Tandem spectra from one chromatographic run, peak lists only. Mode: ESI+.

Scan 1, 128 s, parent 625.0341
<pre>
393.970 | 3
455.988 | 2
475.994 | 2
477.990 | 4
540.007 | 12
558.017 | 4
622.029 | 100
623.032 | 19
</pre>

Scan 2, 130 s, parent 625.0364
<pre>
393.972 | 3
455.988 | 2
475.994 | 2
477.990 | 5
540.006 | 11
558.016 | 4
622.029 | 100
623.031 | 19
</pre>

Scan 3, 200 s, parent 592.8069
<pre>
70.066 | 12
86.059 | 6
98.059 | 8
112.088 | 4
126.057 | 14
136.074 | 4
157.097 | 54
158.093 | 8
167.116 | 9
175.119 | 12
183.149 | 29
184.152 | 7
185.093 | 42
195.113 | 12
261.159 | 4
282.145 | 7
308.191 | 5
379.197 | 7
395.234 | 6
403.711 | 26
404.216 | 10
452.237 | 100
452.739 | 47
453.236 | 23
500.762 | 93
501.268 | 38
501.763 | 12
509.247 | 12
</pre>

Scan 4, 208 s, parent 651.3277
<pre>
70.066 | 4
110.072 | 6
158.093 | 4
166.060 | 7
167.093 | 12
175.119 | 15
183.153 | 4
195.088 | 20
211.118 | 10
221.101 | 5
222.086 | 13
223.154 | 6
233.127 | 5
239.114 | 100
240.116 | 8
251.152 | 6
261.123 | 5
271.175 | 5
288.203 | 16
350.180 | 6
352.198 | 33
353.200 | 8
417.246 | 7
423.235 | 13
463.185 | 4
551.766 | 9
601.310 | 4
651.326 | 11
</pre>

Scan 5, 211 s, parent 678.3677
<pre>
74.060 | 4
86.098 | 5
101.071 | 6
128.108 | 5
129.102 | 4
173.129 | 100
174.129 | 8
175.119 | 9
186.089 | 6
201.122 | 28
212.140 | 5
240.134 | 14
244.130 | 5
257.124 | 6
258.145 | 21
300.160 | 4
327.167 | 11
329.182 | 8
339.205 | 11
341.181 | 4
345.179 | 6
432.223 | 8
440.250 | 6
511.285 | 6
622.028 | 4
625.330 | 8
642.355 | 32
643.359 | 13
</pre>

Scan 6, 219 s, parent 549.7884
<pre>
86.095 | 10
93.043 | 6
110.071 | 100
111.077 | 6
116.072 | 7
130.065 | 4
138.064 | 5
158.094 | 10
159.090 | 24
165.077 | 6
169.075 | 9
170.057 | 5
175.120 | 32
228.094 | 7
246.107 | 7
251.132 | 7
271.176 | 6
288.131 | 6
288.206 | 4
296.151 | 46
297.150 | 11
306.119 | 10
324.146 | 12
339.134 | 6
357.143 | 8
403.162 | 4
528.714 | 7
549.790 | 22
</pre>

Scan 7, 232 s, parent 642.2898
<pre>
104.051 | 6
130.067 | 7
132.082 | 8
136.075 | 5
157.135 | 5
158.091 | 6
159.091 | 100
170.060 | 67
171.064 | 7
175.119 | 16
187.084 | 9
190.070 | 8
204.112 | 17
213.088 | 5
215.116 | 6
258.110 | 6
270.121 | 6
287.151 | 5
298.119 | 12
315.149 | 9
321.154 | 8
338.179 | 10
370.123 | 8
390.131 | 6
434.234 | 6
451.270 | 13
602.022 | 14
625.281 | 5
</pre>

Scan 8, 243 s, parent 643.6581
<pre>
86.097 | 11
102.056 | 4
110.072 | 17
120.081 | 3
157.133 | 5
158.093 | 5
167.093 | 4
173.094 | 7
173.129 | 100
174.133 | 9
175.120 | 8
195.088 | 7
201.087 | 11
201.124 | 35
202.126 | 4
223.156 | 6
224.114 | 6
251.151 | 4
252.109 | 11
272.163 | 7
305.163 | 4
322.188 | 13
337.200 | 7
365.193 | 5
451.232 | 7
480.220 | 3
537.281 | 5
580.276 | 7
</pre>

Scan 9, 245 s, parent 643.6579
<pre>
86.096 | 15
87.098 | 4
102.056 | 6
110.071 | 24
129.103 | 6
157.136 | 4
167.093 | 5
173.090 | 9
173.129 | 100
174.132 | 10
175.120 | 8
195.090 | 5
201.090 | 9
201.123 | 34
223.155 | 6
224.112 | 5
251.154 | 4
252.107 | 11
272.162 | 10
305.163 | 4
322.189 | 13
337.199 | 8
365.195 | 5
448.245 | 5
451.232 | 5
494.235 | 4
565.272 | 4
580.277 | 10
</pre>

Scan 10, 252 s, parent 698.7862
<pre>
86.097 | 8
120.081 | 100
121.086 | 10
159.075 | 6
169.058 | 5
177.088 | 95
207.114 | 8
213.087 | 6
230.082 | 5
231.061 | 5
235.104 | 14
240.134 | 14
268.126 | 8
306.147 | 8
324.154 | 10
327.091 | 10
337.153 | 12
345.109 | 6
382.173 | 8
408.152 | 5
497.197 | 16
550.227 | 5
557.172 | 5
594.221 | 7
611.246 | 6
622.024 | 7
644.009 | 6
696.376 | 9
</pre>

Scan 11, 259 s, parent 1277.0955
<pre>
187.146 | 17
188.149 | 5
215.138 | 22
216.147 | 8
269.125 | 7
344.182 | 100
345.185 | 22
429.269 | 9
441.225 | 5
457.267 | 11
458.273 | 7
471.182 | 32
472.167 | 8
473.178 | 5
644.011 | 6
926.398 | 7
927.395 | 8
928.440 | 5
1047.971 | 7
1048.450 | 25
1048.966 | 21
1049.459 | 11
1049.962 | 8
1169.524 | 50
1170.516 | 19
1171.514 | 11
1269.618 | 8
1277.086 | 47
</pre>

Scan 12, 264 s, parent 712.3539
<pre>
86.093 | 6
110.070 | 13
129.102 | 23
130.066 | 6
136.075 | 70
147.114 | 17
159.091 | 19
175.120 | 8
193.098 | 100
194.104 | 12
197.103 | 6
221.093 | 26
225.099 | 9
231.062 | 8
300.175 | 8
316.161 | 6
333.193 | 18
334.197 | 7
336.121 | 6
341.161 | 7
355.160 | 9
373.172 | 7
401.167 | 7
434.243 | 16
435.242 | 10
505.280 | 14
691.359 | 29
692.354 | 16
</pre>

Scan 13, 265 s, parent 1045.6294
<pre>
169.133 | 4
197.128 | 5
227.179 | 2
263.109 | 4
310.214 | 4
311.218 | 2
324.225 | 2
330.168 | 2
333.060 | 3
350.142 | 2
381.211 | 5
395.301 | 2
413.210 | 2
423.299 | 3
439.257 | 6
508.279 | 2
510.252 | 6
511.258 | 2
526.290 | 3
623.336 | 5
624.340 | 2
665.419 | 3
752.459 | 3
798.353 | 2
801.454 | 2
819.461 | 12
820.466 | 5
1045.629 | 100
</pre>

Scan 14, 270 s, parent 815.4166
<pre>
110.071 | 39
175.119 | 11
225.099 | 21
288.204 | 5
304.104 | 10
312.132 | 9
322.114 | 28
340.125 | 40
341.129 | 8
399.161 | 8
401.288 | 8
409.147 | 18
427.158 | 39
428.161 | 6
522.232 | 16
523.234 | 5
540.241 | 8
623.277 | 5
641.290 | 6
661.370 | 7
705.388 | 5
714.386 | 16
714.888 | 12
715.389 | 7
806.410 | 14
806.913 | 12
807.411 | 9
815.416 | 100
</pre>

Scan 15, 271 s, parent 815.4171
<pre>
110.071 | 44
175.119 | 16
197.103 | 5
225.098 | 19
278.124 | 6
304.104 | 11
312.131 | 10
322.115 | 22
340.125 | 43
341.129 | 8
399.163 | 7
401.286 | 6
409.149 | 18
410.149 | 5
427.157 | 34
428.163 | 7
522.232 | 17
540.242 | 11
641.287 | 8
661.371 | 7
705.379 | 5
714.390 | 14
714.887 | 12
715.392 | 6
806.411 | 13
806.915 | 15
807.410 | 7
815.417 | 100
</pre>

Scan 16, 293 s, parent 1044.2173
<pre>
104.054 | 7
120.080 | 9
147.110 | 7
171.112 | 9
284.193 | 12
298.123 | 8
314.170 | 8
385.246 | 6
411.207 | 12
423.225 | 7
472.278 | 10
480.322 | 7
499.274 | 10
569.331 | 100
570.328 | 37
678.858 | 21
679.354 | 8
679.850 | 6
714.365 | 21
714.878 | 20
715.384 | 8
853.422 | 13
974.981 | 8
997.539 | 65
998.539 | 26
999.541 | 21
1010.509 | 7
1011.010 | 8
</pre>

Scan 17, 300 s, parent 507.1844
<pre>
136.922 | 39
154.932 | 17
158.903 | 9
163.113 | 5
172.943 | 13
177.947 | 5
190.950 | 4
194.921 | 6
195.959 | 12
213.970 | 23
231.987 | 6
309.150 | 4
327.165 | 9
343.132 | 8
345.172 | 11
363.183 | 23
407.121 | 28
408.123 | 7
425.131 | 29
426.135 | 18
432.887 | 4
434.191 | 4
443.141 | 100
444.143 | 15
445.149 | 6
461.150 | 9
465.133 | 5
</pre>

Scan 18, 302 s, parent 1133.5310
<pre>
120.081 | 23
155.081 | 33
221.129 | 54
249.123 | 32
262.151 | 12
274.154 | 21
302.151 | 63
303.151 | 13
421.224 | 26
449.221 | 24
492.242 | 17
508.256 | 14
518.238 | 12
536.250 | 41
537.256 | 14
550.269 | 12
679.321 | 12
697.331 | 14
708.322 | 13
766.355 | 12
784.360 | 19
785.370 | 11
1008.972 | 93
1009.473 | 100
1009.975 | 71
1010.482 | 37
1010.977 | 15
1133.533 | 75
</pre>

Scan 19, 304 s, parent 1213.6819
<pre>
169.133 | 12
197.127 | 3
243.133 | 3
294.180 | 3
310.213 | 4
367.238 | 3
381.217 | 5
395.228 | 7
396.227 | 3
439.258 | 7
510.267 | 3
591.349 | 11
592.359 | 3
623.341 | 6
624.334 | 4
655.345 | 3
704.435 | 5
819.462 | 9
820.466 | 4
1213.683 | 100
</pre>

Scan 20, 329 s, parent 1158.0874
<pre>
147.077 | 7
169.099 | 6
248.124 | 19
270.108 | 3
270.142 | 13
288.125 | 5
319.156 | 5
381.182 | 3
398.200 | 7
401.210 | 3
416.216 | 100
417.217 | 19
418.220 | 4
497.242 | 3
500.274 | 5
544.277 | 5
556.266 | 4
645.329 | 3
651.347 | 3
702.354 | 10
703.349 | 3
761.397 | 7
815.433 | 4
817.431 | 4
874.472 | 3
944.457 | 8
962.508 | 3
1124.578 | 3
</pre>

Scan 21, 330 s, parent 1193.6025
<pre>
147.076 | 8
169.099 | 4
230.115 | 5
248.124 | 30
270.145 | 11
287.137 | 3
359.158 | 4
398.204 | 9
416.215 | 100
417.213 | 22
418.220 | 3
454.234 | 5
472.247 | 3
544.272 | 9
553.297 | 4
571.308 | 6
572.297 | 3
685.359 | 3
702.344 | 11
703.347 | 4
704.344 | 3
815.421 | 6
832.430 | 4
944.468 | 4
945.479 | 4
1177.596 | 3
1178.594 | 3
1190.591 | 3
</pre>

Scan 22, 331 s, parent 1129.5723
<pre>
120.079 | 3
141.104 | 8
169.097 | 25
173.092 | 3
191.104 | 6
212.101 | 3
230.112 | 5
270.146 | 13
288.155 | 100
289.160 | 16
382.205 | 3
383.190 | 4
398.209 | 3
401.207 | 4
416.218 | 9
444.246 | 4
472.244 | 6
529.269 | 3
571.308 | 7
574.277 | 7
575.285 | 5
685.345 | 3
687.377 | 6
688.372 | 4
816.404 | 6
832.421 | 6
945.503 | 8
1062.542 | 3
</pre>

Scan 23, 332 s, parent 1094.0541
<pre>
141.067 | 5
141.102 | 7
169.098 | 28
170.101 | 5
191.102 | 11
250.177 | 7
270.118 | 6
270.146 | 10
288.156 | 100
289.156 | 12
398.195 | 7
399.211 | 5
401.201 | 7
416.219 | 7
500.268 | 8
574.279 | 11
626.275 | 7
687.366 | 11
761.383 | 7
775.393 | 7
816.422 | 9
874.460 | 5
942.996 | 5
1025.496 | 7
1062.535 | 5
</pre>

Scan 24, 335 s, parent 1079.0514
<pre>
70.068 | 5
101.070 | 7
102.053 | 5
159.075 | 5
171.110 | 5
187.108 | 100
188.110 | 5
210.099 | 5
229.118 | 9
230.118 | 8
254.148 | 6
287.144 | 5
297.154 | 9
298.141 | 10
315.172 | 10
571.310 | 9
757.386 | 7
814.451 | 5
945.502 | 9
946.517 | 6
1014.531 | 5
</pre>

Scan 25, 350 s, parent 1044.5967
<pre>
70.067 | 5
294.187 | 7
323.197 | 27
381.211 | 8
394.272 | 8
422.266 | 30
423.273 | 8
510.265 | 8
535.349 | 6
623.349 | 7
664.400 | 6
1044.596 | 100
</pre>

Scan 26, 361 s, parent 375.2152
<pre>
97.064 | 6
125.070 | 6
208.146 | 9
209.128 | 29
210.131 | 8
218.128 | 14
219.113 | 7
274.190 | 5
275.177 | 13
292.203 | 39
293.188 | 28
294.186 | 8
302.187 | 100
303.190 | 32
305.294 | 12
332.304 | 5
344.056 | 6
357.176 | 5
358.249 | 11
359.252 | 5
</pre>

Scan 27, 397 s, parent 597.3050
<pre>
81.071 | 4
93.070 | 3
95.087 | 6
107.086 | 3
151.147 | 4
155.012 | 16
161.132 | 4
173.022 | 8
241.196 | 4
261.040 | 5
263.235 | 4
335.076 | 5
337.274 | 100
338.277 | 23
</pre>

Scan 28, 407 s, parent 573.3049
<pre>
95.086 | 2
98.985 | 3
155.009 | 12
173.020 | 4
239.238 | 4
313.275 | 100
314.277 | 19
315.279 | 3
393.237 | 2
</pre>

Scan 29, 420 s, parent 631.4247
<pre>
317.178 | 33
318.184 | 9
335.190 | 100
336.192 | 18
337.192 | 3
337.234 | 2
353.200 | 79
354.204 | 16
355.208 | 2
371.209 | 3
595.400 | 2
</pre>

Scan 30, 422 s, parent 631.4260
<pre>
317.179 | 41
318.182 | 10
335.190 | 100
336.193 | 20
337.195 | 3
353.200 | 63
354.202 | 12
355.204 | 3
595.407 | 4
</pre>

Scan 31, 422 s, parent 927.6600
<pre>
317.181 | 34
318.186 | 2
319.182 | 2
319.225 | 2
335.139 | 4
335.190 | 100
336.194 | 25
337.195 | 10
341.205 | 8
353.200 | 96
354.201 | 13
355.200 | 3
371.210 | 13
595.401 | 49
596.405 | 21
597.406 | 5
598.400 | 2
613.418 | 22
614.417 | 7
615.416 | 3
631.424 | 24
632.424 | 6
633.422 | 2
</pre>

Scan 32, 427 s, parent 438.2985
<pre>
98.982 | 4
123.041 | 4
155.010 | 8
187.026 | 4
266.284 | 100
267.289 | 30
284.293 | 24
285.294 | 7
343.212 | 5
359.181 | 4
361.214 | 4
364.258 | 4
365.179 | 7
438.295 | 5
</pre>

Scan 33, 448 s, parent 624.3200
<pre>
393.971 | 3
455.988 | 2
475.995 | 3
477.990 | 5
540.007 | 13
558.017 | 4
622.029 | 100
</pre>

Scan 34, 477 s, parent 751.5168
<pre>
437.202 | 4
751.518 | 100
</pre>

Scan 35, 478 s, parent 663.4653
<pre>
343.220 | 2
663.466 | 100
</pre>

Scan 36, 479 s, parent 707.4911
<pre>
644.015 | 5
707.491 | 100
</pre>

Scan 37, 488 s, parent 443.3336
<pre>
95.087 | 3
105.073 | 3
139.111 | 3
182.080 | 3
186.988 | 3
303.187 | 4
371.337 | 4
389.341 | 13
441.239 | 10
443.334 | 100
</pre>

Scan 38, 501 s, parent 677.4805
<pre>
179.067 | 3
231.138 | 3
331.212 | 7
350.262 | 11
350.757 | 3
351.152 | 3
351.227 | 25
353.267 | 42
354.273 | 4
367.195 | 16
368.202 | 5
369.226 | 4
373.209 | 5
675.433 | 5
677.480 | 100
</pre>

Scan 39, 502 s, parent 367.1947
<pre>
105.003 | 7
131.001 | 9
133.032 | 5
139.010 | 4
191.039 | 5
228.060 | 4
250.084 | 5
277.117 | 5
313.202 | 4
367.193 | 100
</pre>

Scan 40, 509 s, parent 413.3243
<pre>
209.077 | 2
255.117 | 3
319.192 | 5
337.207 | 14
338.206 | 3
355.215 | 4
413.324 | 100
</pre>

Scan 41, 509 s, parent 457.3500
<pre>
181.083 | 5
319.193 | 8
337.199 | 7
338.206 | 4
343.217 | 4
455.225 | 5
457.350 | 100
</pre>

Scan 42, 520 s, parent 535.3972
<pre>
219.134 | 9
339.251 | 100
340.255 | 14
391.284 | 6
421.234 | 7
447.287 | 5
533.327 | 7
533.378 | 23
535.400 | 16
</pre>

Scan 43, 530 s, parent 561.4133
<pre>
140.068 | 1
182.081 | 1
245.149 | 1
247.168 | 1
281.171 | 2
301.211 | 2
302.214 | 2
335.222 | 1
337.235 | 3
338.185 | 1
339.252 | 2
543.400 | 2
544.408 | 1
558.381 | 2
559.135 | 3
559.398 | 11
559.511 | 1
561.413 | 100
</pre>

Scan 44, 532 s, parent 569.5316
<pre>
101.041 | 5
123.042 | 8
223.095 | 6
317.252 | 12
513.296 | 19
514.299 | 5
515.309 | 5
529.312 | 6
535.333 | 21
536.341 | 7
537.353 | 5
551.525 | 10
566.631 | 5
569.532 | 100
</pre>

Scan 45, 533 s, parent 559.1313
<pre>
91.059 | 1
110.105 | 1
223.063 | 3
224.068 | 2
225.047 | 5
227.043 | 2
268.984 | 2
277.137 | 2
281.173 | 2
282.177 | 1
285.012 | 3
287.007 | 2
299.064 | 3
301.060 | 6
301.208 | 3
305.024 | 1
339.254 | 3
355.066 | 2
356.065 | 2
357.071 | 8
358.061 | 1
359.072 | 2
373.104 | 1
557.379 | 2
559.132 | 100
</pre>

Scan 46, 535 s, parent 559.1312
<pre>
91.053 | 4
223.057 | 6
224.063 | 5
225.043 | 6
281.172 | 14
283.185 | 5
301.059 | 6
335.224 | 5
339.248 | 9
340.253 | 4
357.068 | 8
502.280 | 5
539.365 | 4
557.385 | 8
559.132 | 100
</pre>

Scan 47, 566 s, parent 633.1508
<pre>
91.057 | 1
167.053 | 1
223.065 | 4
224.063 | 4
225.057 | 3
227.037 | 1
269.000 | 1
281.049 | 2
285.008 | 3
287.006 | 2
298.080 | 1
299.060 | 3
300.065 | 2
301.061 | 6
343.013 | 1
355.070 | 6
356.068 | 4
357.068 | 8
358.068 | 3
359.030 | 1
360.029 | 2
361.028 | 2
371.102 | 1
372.101 | 1
373.096 | 3
431.083 | 2
631.460 | 1
633.151 | 100
</pre>

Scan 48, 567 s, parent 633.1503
<pre>
149.045 | 1
185.015 | 1
223.063 | 5
224.058 | 2
225.057 | 2
226.045 | 2
227.040 | 3
283.053 | 1
285.009 | 3
286.012 | 3
287.006 | 3
288.008 | 2
299.062 | 4
300.060 | 3
301.059 | 5
355.071 | 7
356.072 | 6
357.070 | 11
358.066 | 4
359.028 | 2
359.069 | 1
361.026 | 3
371.097 | 1
372.102 | 1
373.095 | 2
431.082 | 1
631.457 | 1
633.149 | 100
</pre>

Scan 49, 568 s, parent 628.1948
<pre>
73.047 | 8
149.043 | 5
167.056 | 5
223.064 | 43
224.065 | 13
225.043 | 15
266.999 | 11
281.051 | 12
285.010 | 38
286.009 | 8
287.008 | 6
297.083 | 10
299.061 | 39
300.060 | 9
301.061 | 6
341.018 | 12
355.069 | 100
356.071 | 30
357.069 | 21
358.067 | 4
359.031 | 18
360.032 | 5
371.101 | 16
372.097 | 6
373.084 | 5
429.085 | 13
430.094 | 4
625.038 | 5
</pre>

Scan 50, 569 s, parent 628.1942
<pre>
73.047 | 12
91.056 | 6
149.044 | 5
167.054 | 6
171.014 | 6
223.064 | 58
224.069 | 14
225.043 | 24
266.999 | 13
281.054 | 14
285.010 | 20
286.013 | 8
287.007 | 6
299.062 | 21
300.064 | 13
301.064 | 7
341.016 | 18
355.069 | 100
356.071 | 27
357.066 | 17
359.027 | 21
360.025 | 6
361.026 | 6
371.099 | 14
372.094 | 4
373.103 | 6
429.093 | 9
625.036 | 8
</pre>

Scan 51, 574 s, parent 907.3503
<pre>
649.209 | 1
905.394 | 2
907.351 | 100
</pre>

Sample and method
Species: Homo sapiens
Instrument: maXis
Study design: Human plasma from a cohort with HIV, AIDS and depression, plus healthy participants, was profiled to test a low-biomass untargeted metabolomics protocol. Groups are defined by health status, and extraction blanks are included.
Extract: ethanol-water (9:1)
Clinical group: HIV infection
Method: C18 reverse phase, positive ESI, Bruker maXis Impact HD
Material: blood plasma
Project: U19 - HNRC Plasma HIV and Depression - Updated Project - ReDU
Accession: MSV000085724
